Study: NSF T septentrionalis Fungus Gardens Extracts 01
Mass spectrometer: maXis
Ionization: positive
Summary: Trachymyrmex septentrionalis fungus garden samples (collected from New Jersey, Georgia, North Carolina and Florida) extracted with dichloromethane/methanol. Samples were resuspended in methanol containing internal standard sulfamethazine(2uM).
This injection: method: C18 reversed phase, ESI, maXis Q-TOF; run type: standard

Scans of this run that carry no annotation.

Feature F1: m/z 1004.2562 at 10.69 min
299.0629  82.3
301.0587  28.9
341.0180  28.1
355.0693  89.3
356.0706  100.0
357.0691  88.9
358.0692  44.2
359.0309  31.0
361.0232  37.4
371.1022  42.3
372.1005  45.1
429.0922  46.5
431.0894  47.5
1004.2471  32.5

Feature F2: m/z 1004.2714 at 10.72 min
223.0635  30.0
299.0632  35.6
355.0681  100.0
356.0761  24.3
357.0689  95.4
358.0742  23.8
359.0294  58.5
360.0241  32.1
371.1060  38.6
372.0981  25.2
373.0869  28.9
430.0948  37.4
431.0881  36.4
447.1111  28.0

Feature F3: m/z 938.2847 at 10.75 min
223.0614  14.5
237.0797  70.9
281.0531  16.3
285.0136  23.9
299.0634  25.5
300.0602  12.4
355.0706  100.0
356.0704  50.5
359.0271  44.5
360.0295  12.9
371.1029  28.3
415.0356  19.2
429.0895  38.1
430.0915  16.6

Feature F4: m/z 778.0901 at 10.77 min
204.0564  9.7
217.0978  9.8
223.0546  8.4
263.0847  8.5
264.9975  14.0
341.0255  11.4
343.1609  7.9
348.7455  8.8
413.2558  10.1
616.9403  11.1
693.9922  100.0
694.9825  14.4
737.4116  8.9
775.7780  9.3

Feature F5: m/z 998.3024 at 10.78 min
225.0436  13.4
299.0653  22.8
301.0550  16.4
355.0735  100.0
356.0690  30.0
357.0659  23.8
359.0349  56.5
360.0213  12.5
371.0994  30.7
372.1022  22.2
429.0943  22.2
431.0849  18.3
445.1172  12.4
857.1132  12.2

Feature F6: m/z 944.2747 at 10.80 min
237.0795  64.1
238.0831  31.4
239.0777  36.2
285.0093  28.6
299.0634  39.6
300.0604  23.8
355.0709  100.0
356.0704  54.2
357.0739  63.6
358.0674  29.2
359.0302  56.2
361.0306  28.6
431.0900  24.4
432.0857  32.0

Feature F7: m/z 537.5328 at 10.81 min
204.0586  14.3
225.0422  13.9
227.0434  17.2
261.1108  17.0
281.0546  30.3
281.2910  14.7
282.2798  100.0
299.0554  32.9
299.0940  12.3
308.1166  14.5
339.0117  16.8
359.0406  18.2
368.1880  13.9
371.1693  17.2

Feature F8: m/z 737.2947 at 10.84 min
217.0294  11.7
217.1130  13.2
252.9693  10.5
257.0441  14.4
265.2646  10.7
319.1110  11.4
339.1433  9.9
360.8302  11.5
457.2540  15.7
569.3832  100.0
570.3819  47.9
571.3900  15.8
577.5125  10.1
735.0546  9.5

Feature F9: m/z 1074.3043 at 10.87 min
281.0495  23.5
299.0564  40.9
341.0153  24.1
355.0715  100.0
356.0679  29.5
357.0678  44.0
359.0250  29.9
371.1017  67.3
372.0984  22.0
373.0949  15.8
429.0835  42.5
430.0923  15.6
431.0815  24.4
505.1075  16.1

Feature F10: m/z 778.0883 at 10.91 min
193.9527  14.5
257.9857  12.8
286.0051  14.3
290.0904  14.8
302.0911  12.1
303.0195  13.3
305.0237  13.6
355.0887  18.0
356.0632  12.3
357.0769  15.3
429.0949  17.1
546.8387  19.0
693.9958  100.0
695.4330  14.0

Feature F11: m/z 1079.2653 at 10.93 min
299.0621  36.2
355.0702  97.0
356.0728  79.5
357.0671  100.0
358.0701  35.7
360.0322  34.5
371.1016  71.8
373.0991  31.7
374.0993  38.7
429.0878  55.6
430.0898  52.9
431.0861  45.0
1077.2604  37.5
1079.2642  38.2

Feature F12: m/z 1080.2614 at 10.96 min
299.0580  45.2
300.0594  46.7
355.0710  76.2
356.0667  85.2
357.0716  100.0
358.0651  65.0
372.1020  37.9
373.0986  73.7
374.1012  52.4
431.0957  45.3
447.1180  35.6
1077.2626  73.7
1078.2644  84.0
1080.2566  75.4

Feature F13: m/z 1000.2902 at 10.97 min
223.0637  13.7
281.0538  13.2
285.0130  12.7
299.0617  52.8
355.0690  100.0
356.0627  17.4
357.0691  14.6
359.0267  31.3
371.1021  33.4
415.0356  13.0
429.0851  45.3
430.0874  21.9
431.0868  16.0
445.1282  16.5

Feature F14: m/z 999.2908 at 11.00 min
281.0515  17.1
285.0086  18.9
299.0617  24.5
300.0636  10.3
355.0703  100.0
356.0715  34.4
357.0720  19.8
359.0289  35.0
360.0254  13.2
371.1023  36.9
373.0826  10.8
429.0892  28.2
430.0957  10.6
445.1142  14.8

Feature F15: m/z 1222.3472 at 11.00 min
223.0649  48.1
239.0895  21.4
282.0502  23.5
299.0649  40.4
341.0208  26.7
355.0757  69.8
356.0670  39.6
357.0658  38.5
359.0310  39.8
371.1031  46.7
372.0995  50.6
373.0981  29.8
429.0856  100.0
445.1223  35.4

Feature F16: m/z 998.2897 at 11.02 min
239.0939  13.0
285.0108  13.7
297.0836  12.5
299.0588  22.4
355.0695  100.0
356.0756  14.1
359.0349  23.3
371.1040  34.3
372.1019  17.1
374.0801  21.3
429.0839  18.5
430.0886  23.4
431.0897  15.7
445.1171  19.5

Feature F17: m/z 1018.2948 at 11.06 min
237.0787  57.6
299.0632  75.1
311.0985  25.2
355.0703  100.0
356.0728  88.3
357.0677  95.9
359.0266  37.5
361.0254  25.2
371.0984  38.4
372.0987  31.3
373.1023  40.2
429.0920  38.8
430.0890  49.8
431.0818  23.0

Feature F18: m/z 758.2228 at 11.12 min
225.0461  15.9
239.0982  25.4
281.0495  41.7
299.0619  100.0
300.0638  17.8
341.0205  21.9
342.0212  14.4
344.9774  13.7
355.0715  24.2
359.0289  52.2
360.0255  22.3
415.0392  32.9
416.0353  18.2
429.0909  15.1

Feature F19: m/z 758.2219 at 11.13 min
225.0437  24.6
239.0947  27.7
281.0539  30.7
299.0622  100.0
300.0633  24.2
301.0591  16.0
341.0173  27.2
355.0691  31.9
356.0702  15.7
359.0293  78.2
360.0313  21.4
415.0363  47.7
416.0400  16.6
429.0856  20.9

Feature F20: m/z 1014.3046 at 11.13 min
237.0808  43.5
238.0803  16.9
239.0722  11.9
299.0592  45.6
355.0697  100.0
356.0737  23.6
357.0696  21.4
359.0266  14.8
360.0423  15.5
371.0964  17.2
373.0848  18.1
375.0722  11.7
429.0863  36.9
430.0975  41.1

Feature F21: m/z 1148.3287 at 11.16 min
285.0100  26.1
299.0726  26.4
300.0609  16.8
355.0696  100.0
356.0700  17.9
357.0697  23.9
360.0296  17.9
371.1007  68.8
413.0538  14.3
429.0862  61.3
430.0938  40.7
431.0860  30.7
445.1147  25.1
447.1176  27.4

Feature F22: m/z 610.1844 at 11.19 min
239.0944  38.4
240.0971  10.7
266.9969  21.5
268.9793  12.0
281.0500  11.3
285.0112  45.4
286.0120  8.8
299.0627  45.1
300.0612  10.6
355.0697  100.0
356.0715  24.7
357.0644  11.2
400.9810  9.9
418.9948  15.5

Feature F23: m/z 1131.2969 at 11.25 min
287.0112  14.0
297.1139  18.2
303.0146  16.8
355.0702  100.0
356.0627  16.3
356.0828  16.5
357.0782  22.5
359.0253  17.0
371.0980  17.2
372.1147  23.3
415.0404  14.2
430.0862  29.0
475.0126  15.7
638.0953  16.0

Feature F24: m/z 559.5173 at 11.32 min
241.8180  5.2
319.2126  10.2
337.1071  8.9
352.0900  13.4
391.1532  17.0
437.2003  11.7
515.3041  16.2
559.5118  100.0

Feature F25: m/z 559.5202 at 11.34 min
230.0363  4.9
233.0669  8.5
245.1174  7.9
261.1438  8.7
261.8813  5.6
279.2088  6.4
317.2007  5.0
338.3228  5.4
356.2830  8.1
361.1861  5.6
513.3710  8.5
522.2466  8.3
557.4354  4.4
559.5153  100.0

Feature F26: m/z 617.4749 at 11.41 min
249.0180  6.0
329.0028  5.4
337.8809  3.0
428.2019  4.6
497.2504  4.5
536.9704  3.6
559.1274  3.2
559.2862  3.2
559.5143  100.0
560.5229  33.9
561.5100  11.7
574.2740  5.3
578.0077  5.2
615.5761  11.3

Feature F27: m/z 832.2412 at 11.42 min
221.0792  19.9
225.0450  22.4
239.0954  50.0
281.0525  24.0
282.0451  20.0
299.0619  68.3
300.0652  34.8
355.0694  100.0
356.0657  39.1
357.0702  47.1
359.0262  21.9
415.0405  47.6
419.0054  17.1
503.1061  18.2

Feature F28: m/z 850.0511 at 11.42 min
221.0853  9.2
237.0762  9.6
302.0642  8.9
355.0650  7.2
356.0676  8.8
417.0309  6.4
559.5208  20.4
735.0165  6.4
744.9636  6.4
808.0060  100.0
808.1139  11.3
809.0151  12.5
810.0099  6.6
832.6912  8.2

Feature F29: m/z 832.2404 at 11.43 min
225.0390  12.9
239.0952  26.0
281.0476  14.1
299.0609  55.2
300.0626  12.0
301.0616  10.7
341.0186  16.7
355.0703  100.0
356.0714  44.3
357.0692  14.8
359.0288  11.1
415.0346  17.7
416.0411  10.4
429.0907  9.7

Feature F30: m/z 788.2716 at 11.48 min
237.0799  100.0
238.0898  14.6
239.0769  18.6
242.9542  9.7
329.1978  12.5
373.0904  10.5
457.0591  8.9
480.0932  8.2
612.0991  8.9
628.7551  11.4
647.3466  10.9
769.6512  8.2
785.5407  12.4
785.6282  18.5

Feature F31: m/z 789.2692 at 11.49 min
223.0652  17.7
225.0384  6.9
227.0379  6.1
237.0808  100.0
238.0850  24.9
239.0757  18.9
239.0981  8.6
301.0663  6.9
572.9361  5.8
573.0411  6.2
673.0583  6.2
750.4807  5.8
785.4937  8.8
787.6976  7.3

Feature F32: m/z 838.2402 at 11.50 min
225.0440  30.0
239.0952  47.7
240.0959  22.4
299.0616  72.9
300.0632  30.6
301.0611  58.3
355.0704  91.3
356.0708  71.7
357.0663  100.0
358.0685  53.0
359.0283  39.3
360.0260  22.7
415.0361  26.3
417.0371  45.1

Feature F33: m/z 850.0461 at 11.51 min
223.0690  12.8
225.0451  9.7
285.0139  8.9
299.0583  24.4
300.0571  9.0
341.0203  13.5
355.0663  33.4
356.0601  10.2
357.0652  11.9
685.5461  11.3
767.8728  10.8
807.9991  100.0
808.9855  18.3
809.0281  16.7

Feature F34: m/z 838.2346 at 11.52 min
225.0420  24.0
239.0932  30.2
281.0501  18.9
299.0615  47.3
300.0634  26.4
301.0590  37.9
355.0717  69.0
356.0702  76.8
357.0682  100.0
358.0674  35.4
359.0334  25.3
361.0266  24.6
415.0394  18.5
417.0353  30.8

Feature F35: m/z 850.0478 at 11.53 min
204.9756  17.5
285.0069  20.2
286.0123  17.7
342.0081  19.6
355.0672  70.6
357.0587  37.3
359.0363  27.4
372.0987  35.9
431.0904  17.3
468.6982  18.6
675.9726  22.4
794.0936  20.6
807.9973  100.0
809.0225  18.2

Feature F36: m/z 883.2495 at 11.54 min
190.9884  5.6
217.1056  5.6
223.0638  5.6
225.0455  9.3
226.0631  7.0
237.0793  100.0
238.0809  37.0
239.0761  22.0
240.0699  5.8
300.0625  6.0
311.0985  18.2
312.0979  6.5
312.9389  5.5
313.0927  9.2

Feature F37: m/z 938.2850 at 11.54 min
237.0802  45.9
281.0532  15.3
285.0029  14.1
297.0803  15.2
299.0631  32.3
300.0636  15.2
301.0566  14.7
355.0702  100.0
356.0699  37.2
357.0664  21.7
359.0278  30.9
371.1069  41.8
429.0910  27.2
884.2513  14.7

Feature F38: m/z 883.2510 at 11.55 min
217.1016  5.4
225.0609  5.9
237.0790  100.0
238.0824  47.3
239.0743  21.3
311.1040  8.6
313.1022  9.0
387.1184  9.4
503.4014  6.9
546.9969  5.7
557.0271  5.8
683.3542  5.8
771.6524  5.8
878.8544  8.4

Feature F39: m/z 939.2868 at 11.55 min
237.0831  40.6
281.0527  24.1
285.0082  28.8
299.0593  66.7
355.0719  100.0
356.0701  53.9
357.0689  28.8
359.0255  35.2
360.0353  29.1
371.1097  22.0
429.0947  62.1
430.0942  32.9
431.0887  29.4
883.2369  20.2

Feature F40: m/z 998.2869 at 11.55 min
281.0494  27.1
299.0643  45.6
341.0145  19.6
355.0699  100.0
356.0731  27.3
357.0623  25.0
359.0264  39.9
371.1004  49.2
372.1036  20.2
373.0939  24.6
429.0865  52.9
430.0916  23.4
431.0892  25.0
445.1192  19.2

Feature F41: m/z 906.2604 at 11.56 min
239.0934  43.8
241.1468  17.0
299.0605  100.0
341.0231  23.5
355.0724  55.3
356.0644  34.2
359.0270  57.6
360.0333  23.7
416.0349  27.5
417.0287  21.0
429.0865  76.9
430.0920  19.9
431.0888  22.9
549.8680  20.5

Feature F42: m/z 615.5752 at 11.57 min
200.8578  8.5
205.0397  7.5
221.0500  6.0
237.0497  6.0
269.0026  6.4
479.2804  6.3
490.9839  7.9
501.3369  5.7
555.2811  6.2
555.3458  10.5
559.5258  9.7
560.5125  6.2
613.0876  6.4
615.5815  100.0

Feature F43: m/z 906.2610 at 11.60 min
225.0448  19.2
239.0921  27.1
285.0052  18.8
299.0620  33.0
341.0246  27.0
355.0713  100.0
356.0722  18.2
357.0626  28.2
359.0215  32.4
361.0288  24.3
415.0331  19.4
429.0887  91.2
430.0918  51.8
431.0936  18.1

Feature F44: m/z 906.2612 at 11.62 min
239.0939  50.1
299.0607  43.2
341.0203  23.1
355.0715  100.0
356.0700  22.7
357.0704  21.1
359.0321  61.7
361.0244  18.6
415.0395  16.1
418.9944  16.2
429.0881  72.2
430.0928  28.2
431.0856  16.3
489.0547  16.5

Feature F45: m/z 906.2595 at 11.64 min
221.0843  25.2
225.0443  28.6
239.0952  55.1
281.0511  20.5
299.0620  55.9
341.0195  30.0
355.0709  88.3
356.0709  41.2
357.0696  23.8
359.0293  73.8
415.0435  30.0
429.0883  100.0
430.0994  19.3
431.0877  22.2

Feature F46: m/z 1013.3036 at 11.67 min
225.0432  19.1
237.0780  45.0
238.0789  16.3
285.0112  15.2
299.0605  43.0
355.0679  100.0
356.0692  43.2
357.0711  36.9
359.0287  59.9
360.0298  15.2
373.0883  22.3
429.0919  38.2
430.0871  32.3
445.1183  24.0

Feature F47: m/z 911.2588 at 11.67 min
225.0453  57.0
239.0944  72.2
241.0930  43.3
299.0622  81.0
300.0630  50.4
341.0180  42.6
355.0719  100.0
356.0670  98.3
357.0672  73.5
359.0311  52.6
415.0326  42.8
429.0898  91.7
430.0903  70.9
431.0863  85.8

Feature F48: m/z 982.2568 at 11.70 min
299.0619  31.0
341.0176  20.8
342.9881  12.4
355.0677  100.0
356.0668  23.9
357.0654  19.0
359.0307  24.3
360.0283  20.3
371.1001  21.9
372.1047  16.7
373.0889  15.5
429.0862  75.5
927.2451  40.3
928.2512  28.9

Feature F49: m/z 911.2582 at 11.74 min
221.0854  34.0
225.0430  57.4
239.0971  53.1
241.0933  32.0
299.0609  52.9
341.0148  36.2
355.0708  100.0
356.0720  65.7
357.0691  58.2
359.0284  63.6
361.0255  43.1
429.0908  73.5
430.0903  50.1
431.0890  39.5

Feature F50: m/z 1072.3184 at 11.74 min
299.0636  24.9
355.0702  100.0
356.0745  23.3
357.0714  23.2
359.0257  36.7
360.0252  16.9
371.1020  57.3
373.0808  22.8
415.0378  21.0
429.0831  50.6
430.0877  27.0
431.0793  17.6
1017.2656  16.7
1018.2728  18.8

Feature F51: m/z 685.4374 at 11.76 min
211.0882  13.3
268.9767  11.5
276.1259  18.8
295.9986  15.8
309.1535  16.2
339.1632  18.2
356.0652  20.0
400.1797  15.0
545.3630  12.9
563.4991  15.1
573.5187  11.7
616.5858  11.7
683.4435  27.5
685.4390  100.0

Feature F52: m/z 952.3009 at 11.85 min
237.0788  100.0
238.0787  45.5
239.0793  16.4
240.0734  11.0
311.1035  15.6
312.0995  10.5
355.0705  10.6
524.3647  7.2
549.0544  8.2
604.9574  8.6
641.4420  9.6
668.5388  8.5
779.5688  11.2
949.1750  7.5

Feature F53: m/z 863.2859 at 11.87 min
221.0267  10.9
237.0798  100.0
238.0797  30.2
240.0877  7.3
259.0123  6.0
285.0858  7.9
297.0834  5.6
311.1022  24.9
370.1225  14.0
385.1245  7.0
415.0215  6.3
524.0218  7.8
706.4766  6.7
823.0422  5.8

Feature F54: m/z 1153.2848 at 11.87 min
299.0602  37.2
355.0699  100.0
356.0719  64.2
357.0656  87.1
358.0686  46.2
361.0290  39.1
371.1012  58.8
372.1043  58.6
373.0977  62.5
429.0889  51.6
430.0909  58.6
431.0914  60.1
1151.2814  57.7
1153.2747  63.5

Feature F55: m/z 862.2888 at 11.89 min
217.1037  6.3
237.0789  100.0
238.0797  20.1
239.0931  25.0
250.9901  6.1
311.1025  12.9
360.0131  4.8
370.1286  5.0
472.9568  5.1
497.0479  8.2
539.0020  6.0
687.1317  5.2
707.9779  5.3
719.4459  4.9

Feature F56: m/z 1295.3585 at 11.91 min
285.0044  16.0
299.0571  17.7
301.0703  16.4
355.0683  100.0
356.0761  22.1
357.0735  13.8
359.0242  19.7
371.1023  62.1
372.1001  16.0
373.0998  13.2
429.0790  40.1
430.1000  14.9
445.1211  25.4
505.1173  19.2

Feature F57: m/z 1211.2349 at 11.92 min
217.1052  13.4
541.9455  11.6
710.9476  13.0
891.0143  13.2
893.0693  11.3
1073.0531  12.9
1090.7678  11.3
1151.2817  74.6
1152.2723  57.9
1152.3683  16.5
1153.2847  100.0
1154.2728  61.0
1155.2780  32.9
1156.2864  13.2

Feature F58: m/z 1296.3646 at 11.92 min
285.0081  12.1
299.0605  50.7
355.0680  100.0
356.0746  16.3
357.0613  13.1
359.0306  21.9
371.1027  30.6
372.1007  29.6
373.0982  18.1
374.0745  10.4
429.0934  49.9
430.0924  44.5
445.1217  51.9
446.1248  17.9

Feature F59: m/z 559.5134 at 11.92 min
232.0570  14.3
248.1493  9.3
299.1325  10.5
304.9756  9.9
306.0530  17.0
324.2868  5.3
340.9638  13.1
364.9989  11.5
439.1662  11.1
461.2780  9.7
499.4126  6.9
515.0563  9.7
557.4251  10.7
559.5170  100.0

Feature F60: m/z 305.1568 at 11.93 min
189.0538  15.4
207.1200  12.1
225.8813  10.5
303.0998  15.4
303.1309  18.3
303.1694  5.1
305.1550  100.0

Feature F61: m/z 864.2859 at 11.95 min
223.0632  19.1
237.0801  100.0
238.0925  5.3
239.0746  16.7
255.0834  6.9
268.8954  7.3
289.2044  6.0
302.0603  8.8
359.0509  5.5
406.8892  5.8
423.1737  5.9
615.1105  7.6
821.6999  5.7
830.9966  5.5

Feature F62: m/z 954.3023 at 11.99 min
223.0656  4.4
225.0449  3.2
237.0804  100.0
238.0816  12.3
239.0795  9.5
240.0759  2.8
241.1003  2.6
311.1003  12.1
313.1083  2.7
341.1955  2.7
373.0899  3.1
429.1006  3.6
554.0112  2.6
883.7766  2.6

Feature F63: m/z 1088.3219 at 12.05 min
237.0785  74.4
299.0614  29.7
355.0703  100.0
356.0705  43.4
357.0675  34.7
359.0279  38.2
360.0255  16.1
371.0971  30.1
372.0966  26.1
373.0917  20.3
429.0873  54.7
430.0908  30.1
431.0876  16.4
445.1164  26.0

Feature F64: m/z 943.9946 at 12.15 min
226.9518  100.0
364.9290  35.6
410.8521  42.4
433.8074  36.7
448.7350  41.4
454.9772  44.0
494.0092  37.7
547.8062  38.2
561.9629  33.5
566.8846  35.1
700.9318  49.7
811.1382  39.8
846.6747  40.8
899.6793  39.8

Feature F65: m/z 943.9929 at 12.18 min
224.9694  6.1
289.0894  7.8
344.8547  5.7
354.2140  4.8
437.8246  4.9
453.7084  6.3
462.9228  4.9
547.4280  6.5
573.1364  5.3
579.5146  4.8
613.6381  5.1
625.6588  6.0
629.9221  7.4
943.9921  100.0

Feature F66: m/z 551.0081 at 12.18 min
168.9427  38.6
238.9695  38.2
325.8533  38.2
367.4474  47.8
376.0041  46.7
385.4538  58.1
386.4651  42.3
441.4666  44.1
442.4645  100.0
453.9464  42.7
473.1215  46.3
481.9849  38.6
506.4863  50.4
537.0062  44.5

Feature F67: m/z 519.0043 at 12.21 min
206.0938  58.6
304.8183  49.2
316.8313  83.3
367.9944  52.9
386.4719  57.6
395.4805  79.6
424.4708  100.0
424.9829  100.0
433.4713  87.9
442.4818  49.2
451.4810  91.6
451.5051  71.2
451.9861  91.6
478.6779  63.9

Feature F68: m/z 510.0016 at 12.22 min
214.9170  32.9
258.9526  22.0
264.9319  22.9
274.8071  21.7
321.9634  22.0
354.2635  23.4
375.7343  39.5
377.4649  22.9
386.4700  42.1
395.4816  47.4
404.4977  24.3
424.4756  100.0
442.9854  29.4
451.4950  53.0

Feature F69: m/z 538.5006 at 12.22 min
184.9886  84.2
273.0139  69.0
308.9102  64.0
325.7755  82.0
350.9244  58.3
377.8179  100.0
400.1839  79.8
451.5001  99.3
458.2079  67.6
470.9129  78.4
470.9947  81.3
480.9939  93.5
495.9750  64.7
507.4843  59.0

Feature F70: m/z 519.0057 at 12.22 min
270.9559  19.5
336.3915  24.5
338.2884  22.2
350.7298  20.5
368.9706  29.1
372.9718  20.5
377.9722  30.3
395.4836  100.0
424.4667  21.6
442.4783  39.1
451.4883  24.9
460.4957  37.4
489.4889  51.3
498.4886  22.6

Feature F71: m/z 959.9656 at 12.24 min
323.9134  11.9
489.4985  12.1
665.3278  21.0
710.0129  15.3
772.6326  12.7
795.0295  12.1
819.6858  13.3
821.7138  18.5
841.2260  14.0
849.8552  11.9
860.9512  15.8
869.4825  11.9
877.6305  13.1
957.9960  100.0

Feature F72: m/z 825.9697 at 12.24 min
464.9613  8.2
514.1045  7.1
543.1009  8.2
543.9360  8.7
568.7129  8.1
570.6224  7.7
632.6959  8.9
651.0804  8.9
693.9460  8.1
701.0571  7.0
703.6917  7.5
712.5885  8.2
718.9683  7.3
825.9645  100.0

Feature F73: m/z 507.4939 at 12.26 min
320.8181  46.8
334.9817  27.7
368.9739  49.4
385.2243  31.8
386.4772  85.6
386.9753  29.3
395.4769  100.0
396.4842  30.9
404.3042  30.6
424.4743  99.0
442.4832  47.8
451.4916  43.9
481.4882  30.2
498.5122  51.9

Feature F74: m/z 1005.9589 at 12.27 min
470.3318  14.5
488.4372  23.1
728.9047  12.2
734.8798  11.7
752.9519  14.3
754.6263  17.9
792.6898  11.4
861.7864  12.9
890.0157  11.5
922.0038  28.4
923.0201  23.6
943.9836  67.1
944.9958  24.8
1005.9681  100.0

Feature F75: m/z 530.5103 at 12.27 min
312.9659  39.7
378.0044  23.6
395.4840  35.9
422.8409  27.4
424.4791  100.0
433.4729  78.1
438.3166  29.4
440.7545  23.4
442.4821  42.0
442.9827  32.9
445.4175  30.4
451.4818  63.6
498.4987  29.2
507.4944  73.1

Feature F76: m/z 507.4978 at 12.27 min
274.8134  24.7
302.3630  27.4
368.9726  29.9
386.6586  28.5
406.6651  23.8
424.4748  100.0
431.2636  26.9
433.4871  34.8
442.4813  97.8
442.9835  33.4
451.4943  34.5
452.2003  29.3
480.4820  67.7
494.7556  25.2

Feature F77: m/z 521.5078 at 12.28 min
277.3425  21.7
330.9677  26.2
338.2881  22.4
358.9652  30.1
395.4837  81.4
424.4759  100.0
433.4781  55.5
442.4814  44.0
450.3727  21.9
451.4843  46.8
451.9933  25.2
453.9570  22.1
480.4893  39.0
498.4954  28.3

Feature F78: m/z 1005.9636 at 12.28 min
488.8170  5.1
507.9226  5.5
541.1929  4.9
637.0167  5.1
696.7391  5.4
718.6021  7.5
728.3613  6.2
738.7595  6.8
922.0186  13.8
943.9875  36.4
945.0049  6.3
946.9902  4.7
947.0665  6.9
1005.9631  100.0

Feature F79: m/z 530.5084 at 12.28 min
214.9227  36.5
348.9784  24.2
371.3535  28.0
377.9734  24.4
386.4759  52.2
395.4859  56.9
424.4811  100.0
435.9964  29.3
442.4888  33.1
451.4841  42.9
462.9899  33.5
474.8256  28.0
490.0992  29.3
507.4975  24.4

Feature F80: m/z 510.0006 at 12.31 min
321.9663  12.8
330.7822  12.7
330.9734  11.3
335.0606  11.7
386.4753  14.7
395.4836  100.0
395.9961  12.6
397.9721  11.8
407.7562  13.8
418.1748  13.9
424.4822  16.5
451.4937  27.0
480.4742  16.5
507.5027  12.0

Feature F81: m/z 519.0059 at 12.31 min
339.9867  28.3
368.1660  16.6
395.4839  100.0
424.4839  81.4
432.4897  17.5
433.4770  30.2
442.4884  44.8
442.9971  17.9
451.4820  32.9
451.9853  19.0
480.4747  52.9
489.4820  17.9
498.4959  16.6
507.5174  17.3

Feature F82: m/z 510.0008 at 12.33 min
320.8273  24.4
377.4674  86.6
377.9637  25.9
386.9889  32.2
395.4838  100.0
395.9942  32.7
404.4933  36.3
408.7513  26.7
424.4753  61.2
433.4813  49.2
435.1265  24.4
442.4863  49.0
451.4902  35.0
454.9376  31.5

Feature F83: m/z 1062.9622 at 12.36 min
563.5303  10.7
921.9960  27.3
977.9377  32.5
995.9457  35.5
1005.9638  12.3
1013.9647  16.5
1019.9294  15.3
1021.9466  64.4
1022.9212  13.8
1039.9460  100.0
1040.9520  28.5
1041.9381  11.0
1041.9701  10.4
1057.9666  14.2

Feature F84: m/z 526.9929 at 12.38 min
325.7863  50.0
372.7617  43.3
382.2975  65.6
395.4453  46.7
395.4807  59.4
412.7860  50.0
424.4739  67.8
438.8522  46.1
442.4741  46.7
447.2077  62.2
480.4717  100.0
481.1972  45.6
501.2909  46.1
502.1280  45.0

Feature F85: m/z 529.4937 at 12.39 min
329.1839  52.5
386.4771  100.0
404.4835  60.9
424.4804  96.5
433.9794  49.0
442.4816  97.5
442.9756  57.4
445.4371  64.4
451.4879  77.2
451.9342  51.5
465.0943  54.4
481.5029  82.7
498.4958  50.0
507.5083  56.0

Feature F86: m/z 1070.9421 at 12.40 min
371.2021  16.6
694.1635  17.4
922.0141  100.0
923.0344  14.1
986.3853  14.1
1011.9076  79.6
1012.9113  32.4
1013.9499  19.4
1029.9216  96.0
1031.9136  31.6
1047.9255  86.3
1048.9315  19.6
1049.9264  22.6
1066.9750  16.1

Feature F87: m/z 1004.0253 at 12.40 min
645.6311  11.2
682.9835  8.9
713.8342  9.9
717.6381  13.3
764.6560  8.7
770.9808  9.9
783.5651  14.4
823.6492  10.0
897.9083  9.1
899.1458  11.4
922.0207  13.6
943.9878  100.0
945.0110  22.3
1001.9270  24.5

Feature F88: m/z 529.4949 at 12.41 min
301.8555  61.6
377.2686  63.4
395.4877  77.4
395.9821  56.7
418.7621  65.2
424.4752  93.9
425.1662  66.5
442.4978  77.4
451.5001  100.0
489.4752  70.1
492.3246  61.6
492.7802  62.2
498.4915  79.9
507.5123  58.5

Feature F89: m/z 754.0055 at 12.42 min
322.8745  7.9
351.9175  7.8
429.3888  9.0
433.4711  7.7
466.2864  7.3
473.6714  11.5
487.6521  9.0
586.7587  7.7
606.6367  6.7
613.5980  7.2
635.2556  10.1
711.9563  100.0
712.9610  37.8
713.9537  55.0

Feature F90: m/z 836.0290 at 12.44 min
225.0408  9.1
386.1043  10.6
429.9496  11.3
430.8095  10.4
447.0364  8.8
568.2145  11.2
620.7646  11.9
638.7479  9.5
648.7748  9.5
658.2053  9.6
784.5124  9.2
807.9984  100.0
809.0085  10.7
836.0345  95.2

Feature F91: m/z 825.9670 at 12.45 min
211.9793  3.2
370.9690  2.8
449.8793  3.6
551.8190  2.8
556.4221  3.3
593.1082  3.5
600.6211  3.3
649.9530  2.9
658.9150  3.6
673.9432  3.3
693.9387  3.2
822.0181  7.1
823.0244  6.5
825.9700  100.0
